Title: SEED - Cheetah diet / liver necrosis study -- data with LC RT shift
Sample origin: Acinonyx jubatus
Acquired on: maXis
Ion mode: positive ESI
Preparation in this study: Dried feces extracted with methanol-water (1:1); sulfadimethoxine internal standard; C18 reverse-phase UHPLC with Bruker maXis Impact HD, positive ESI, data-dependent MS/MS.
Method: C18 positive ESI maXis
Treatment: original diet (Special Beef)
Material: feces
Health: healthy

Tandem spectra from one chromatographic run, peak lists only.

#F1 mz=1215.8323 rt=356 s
805.5325 (3), 823.5400 (100), 824.5433 (51), 825.5470 (15), 826.5482 (3)

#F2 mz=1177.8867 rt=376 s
339.2691 (6), 357.2795 (100), 358.2827 (27), 359.2860 (4), 375.2897 (20), 376.2934 (5), 393.3004 (2), 767.5835 (4), 785.5935 (19), 786.5966 (10), 787.6000 (3)

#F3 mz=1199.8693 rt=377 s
415.2827 (100), 416.2862 (27), 417.2891 (4), 433.2932 (13), 434.2971 (3), 807.5754 (18), 808.5789 (10), 809.5819 (3)

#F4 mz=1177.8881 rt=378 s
321.2580 (2), 339.2688 (15), 340.2720 (4), 357.2795 (100), 358.2827 (57), 359.2858 (7), 375.2897 (38), 376.2929 (10), 393.3000 (4), 767.5831 (6), 768.5867 (3), 785.5933 (28), 786.5971 (16), 787.6006 (4)

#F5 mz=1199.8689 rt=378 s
415.2828 (100), 416.2860 (26), 417.2893 (4), 433.2933 (12), 434.2967 (3), 807.5754 (17), 808.5789 (9), 809.5832 (2)

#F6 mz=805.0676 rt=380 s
357.2794 (26), 358.2829 (7), 413.2667 (24), 414.2705 (7), 415.2823 (100), 416.2860 (20), 417.2904 (2), 433.2934 (13), 434.2958 (2), 608.4199 (5), 608.9207 (4)

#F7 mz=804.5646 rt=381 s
355.2635 (2), 357.2792 (21), 358.2818 (6), 411.2650 (3), 413.2664 (100), 414.2696 (25), 415.2819 (77), 416.2856 (13), 433.2941 (10), 447.2428 (2), 608.4187 (2)

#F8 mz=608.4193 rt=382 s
165.0922 (7), 247.1683 (7), 339.2697 (6), 357.2788 (100), 358.2838 (34), 411.2623 (6), 413.2384 (6), 429.2314 (25), 430.2337 (9), 431.2478 (27), 447.2434 (36), 448.2443 (11), 449.2595 (29), 467.2683 (10)

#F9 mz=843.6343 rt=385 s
287.1994 (2), 357.2792 (11), 358.2813 (4), 379.3024 (4), 395.2922 (5), 397.3111 (100), 398.3135 (31), 399.3157 (3), 413.3065 (2), 415.3214 (63), 416.3230 (20), 627.3991 (2), 627.8913 (2)

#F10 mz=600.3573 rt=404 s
559.3282 (31), 560.3362 (12), 577.3421 (100), 578.3446 (29), 579.3469 (8), 595.3537 (34), 596.3555 (12), 597.3469 (2)

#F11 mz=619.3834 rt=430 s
253.1939 (13), 289.9419 (10), 331.9514 (13), 393.9708 (22), 413.9777 (18), 415.9710 (16), 439.3211 (22), 440.3226 (8), 455.9858 (24), 475.9945 (21), 477.9894 (31), 540.0063 (100), 541.0101 (9), 558.0171 (38)

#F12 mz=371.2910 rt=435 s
95.0165 (51), 105.0749 (56), 107.0853 (54), 109.0983 (48), 121.1008 (59), 135.1186 (96), 147.1175 (82), 185.1343 (55), 187.1499 (57), 201.1641 (84), 215.1782 (62), 283.2612 (100), 285.0101 (48), 321.2560 (57)

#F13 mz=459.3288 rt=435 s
451.2690 (4), 457.3284 (18), 459.3296 (100)

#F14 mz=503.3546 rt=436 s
397.2384 (7), 415.2507 (11), 416.2554 (7), 433.2674 (14), 434.2745 (5), 451.2714 (15), 452.2751 (5), 503.3571 (100)

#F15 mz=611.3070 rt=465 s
480.3611 (5), 611.3073 (100)

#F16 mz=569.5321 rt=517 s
77.0031 (7), 113.0782 (3), 184.8882 (4), 313.2893 (4), 317.2458 (7), 318.2456 (4), 551.5233 (12), 552.5206 (10), 553.5270 (4), 566.6437 (4), 567.3028 (4), 567.3633 (4), 569.5323 (100)

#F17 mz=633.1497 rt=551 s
123.0408 (4), 223.0659 (5), 224.0626 (4), 225.0486 (3), 286.0088 (4), 299.0576 (5), 300.0605 (3), 301.0561 (3), 355.0638 (5), 356.0673 (4), 357.0641 (6), 358.0714 (3), 373.0969 (3), 633.1491 (100)

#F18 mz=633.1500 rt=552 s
162.9106 (5), 181.0829 (4), 197.0782 (4), 225.0453 (4), 237.1084 (5), 285.0110 (5), 299.0706 (4), 302.0544 (4), 355.0690 (5), 357.0671 (10), 361.0247 (6), 633.1498 (100)

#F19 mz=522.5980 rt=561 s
522.5974 (100)

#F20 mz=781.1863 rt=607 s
167.0562 (4), 223.0614 (6), 225.0395 (3), 286.0066 (6), 299.0626 (9), 355.0670 (11), 356.0691 (9), 357.0685 (8), 358.0677 (3), 359.0219 (5), 371.1041 (4), 372.1033 (3), 431.0808 (5), 781.1866 (100)

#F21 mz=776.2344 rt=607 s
149.0454 (19), 223.0628 (46), 225.0398 (15), 281.0502 (24), 285.0096 (19), 299.0625 (42), 300.0624 (18), 341.0206 (22), 355.0705 (100), 356.0676 (32), 359.0299 (33), 371.1019 (40), 372.1011 (19), 429.0871 (21)

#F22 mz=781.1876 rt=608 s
223.0642 (6), 281.0471 (6), 285.0091 (7), 299.0628 (10), 301.0547 (4), 341.0194 (5), 343.0114 (4), 355.0712 (11), 356.0687 (14), 357.0679 (12), 358.0691 (4), 361.0283 (7), 431.0851 (5), 781.1890 (100)

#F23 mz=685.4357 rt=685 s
685.2924 (1), 685.4357 (100)

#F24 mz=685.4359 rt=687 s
685.4357 (100)

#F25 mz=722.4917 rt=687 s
439.2051 (3), 495.2651 (13), 496.2696 (4), 551.3297 (13), 552.3306 (3), 607.3890 (11), 608.3914 (4), 663.4498 (6), 664.4534 (3), 685.4358 (100), 686.4402 (33)

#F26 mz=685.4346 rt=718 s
121.0643 (7), 123.0417 (10), 137.0536 (5), 160.0339 (6), 179.0665 (6), 221.0980 (6), 223.0948 (7), 683.3698 (8), 685.4374 (100)

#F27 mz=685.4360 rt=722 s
80.9484 (6), 90.9785 (6), 140.0699 (6), 158.9659 (9), 175.0330 (5), 195.0996 (5), 209.0776 (5), 216.9246 (6), 239.1313 (5), 295.1538 (5), 683.3914 (8), 683.4372 (13), 683.6291 (5), 685.4368 (100)
